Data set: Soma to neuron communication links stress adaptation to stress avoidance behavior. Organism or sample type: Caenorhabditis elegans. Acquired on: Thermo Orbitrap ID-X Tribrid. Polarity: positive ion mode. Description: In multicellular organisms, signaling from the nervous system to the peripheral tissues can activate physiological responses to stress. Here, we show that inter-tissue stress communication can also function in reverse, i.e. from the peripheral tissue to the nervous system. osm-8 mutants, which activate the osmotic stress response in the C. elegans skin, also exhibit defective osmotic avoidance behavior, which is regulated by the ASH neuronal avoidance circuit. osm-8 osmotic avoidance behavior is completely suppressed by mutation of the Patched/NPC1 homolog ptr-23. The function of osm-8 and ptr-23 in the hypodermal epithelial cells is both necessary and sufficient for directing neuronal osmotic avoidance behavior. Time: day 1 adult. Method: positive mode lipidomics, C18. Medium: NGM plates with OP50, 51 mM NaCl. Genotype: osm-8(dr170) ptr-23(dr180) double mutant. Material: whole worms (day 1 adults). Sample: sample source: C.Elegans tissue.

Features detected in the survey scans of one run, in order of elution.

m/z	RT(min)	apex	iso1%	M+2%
804.045	8.86	3.2e5	-	-
879.659	8.86	2.0e5	80	-
1199.318	8.86	1.8e5	136	-
1481.106	8.89	1.8e5	-	-
711.542	8.91	1.4e5	-	-
852.551	8.94	7.9e5	58	-
888.622	8.94	5.3e5	48	-
762.564	8.94	3.1e5	65	-
752.520	8.96	9.0e5	49	-
724.491	8.96	5.9e5	53	-
788.591	8.96	4.0e5	55	-
840.551	8.96	3.6e5	37	-
876.622	8.96	2.0e5	64	-
714.505	8.96	1.8e5	-	-
478.389	8.99	1.6e5	-	-
402.285	8.99	1.5e5	-	-
867.630	8.99	1.4e5	-	-
404.264	9.01	4.0e5	18	-
390.249	9.01	3.9e5	-	-
408.259	9.01	3.3e5	23	-
413.266	9.01	2.8e5	-	-
352.233	9.01	2.3e5	-	-
464.285	9.01	2.3e5	-	-
374.254	9.01	2.2e5	-	-
728.522	9.01	1.7e5	-	-
721.585	9.01	1.7e5	-	-
490.301	9.01	1.4e5	-	-
436.342	9.04	5.9e5	31	-
346.222	9.04	4.8e5	-	-
364.233	9.04	4.2e5	19	-
448.290	9.04	3.2e5	-	-
827.555	9.04	3.1e5	-	-
392.264	9.04	2.6e5	-	-
348.238	9.04	2.2e5	-	-
422.275	9.04	1.9e5	-	-
418.280	9.04	1.9e5	-	-
378.249	9.04	1.5e5	-	-
654.530	9.04	1.5e5	-	-
466.301	9.04	1.4e5	-	-
462.306	9.06	2.1e5	-	-
290.196	9.06	1.8e5	-	-
765.540	9.06	1.4e5	-	-
788.522	9.09	1.5e6	55	-
662.476	9.09	7.5e5	40	-
856.585	9.09	2.7e5	58	-
446.311	9.09	1.7e5	-	-
768.590	9.09	1.7e5	-	-
790.535	9.11	1.5e6	48	-
826.607	9.11	6.8e5	58	18
750.507	9.14	8.3e5	47	-
704.582	9.14	1.5e5	-	-
700.491	9.16	8.1e5	46	12
516.426	9.16	2.4e5	-	-
1486.085	9.16	1.8e5	63	51
478.301	9.16	1.7e5	-	-
723.588	9.19	1.6e6	49	11
814.607	9.19	8.7e5	50	21
847.602	9.19	1.6e5	-	-
740.521	9.22	3.9e5	47	-
776.591	9.22	2.7e5	46	-
1474.085	9.22	2.3e5	74	-
476.285	9.22	1.9e5	-	-
712.491	9.24	7.0e5	43	-
885.548	9.24	3.8e5	54	-
907.531	9.24	2.8e5	52	-
625.519	9.24	2.7e5	-	-
930.607	9.24	1.9e5	54	-
852.623	9.24	1.8e5	65	-
586.540	9.24	1.7e5	-	-
719.569	9.24	1.7e5	56	-
816.551	9.29	2.7e5	-	-
692.522	9.29	1.8e5	-	-
797.579	9.29	1.6e5	-	-
738.507	9.32	8.8e5	39	-
854.566	9.34	1.1e6	53	20
441.466	9.34	6.3e5	31	-
752.519	9.34	4.6e5	51	-
1274.003	9.34	3.5e5	115	56
788.591	9.34	3.1e5	49	-
588.556	9.34	2.6e5	30	-
405.445	9.34	2.5e5	-	-
571.529	9.34	2.5e5	44	-
647.512	9.34	1.7e5	-	-
890.638	9.37	8.0e5	44	19
1236.991	9.37	2.2e5	-	-
1498.084	9.37	1.8e5	91	-
1235.987	9.37	1.8e5	-	-
790.535	9.39	1.5e6	49	-
554.441	9.39	1.0e6	28	-
826.607	9.39	9.0e5	51	-
764.523	9.39	5.2e5	52	-
612.483	9.39	2.3e5	-	-
768.516	9.39	2.0e5	-	-
802.536	9.42	1.0e6	65	-
838.607	9.42	6.7e5	57	-
407.425	9.42	6.4e5	33	-
442.462	9.42	3.5e5	-	-
652.494	9.42	1.7e5	-	-
447.417	9.42	1.5e5	-	-
783.563	9.44	8.7e5	-	-
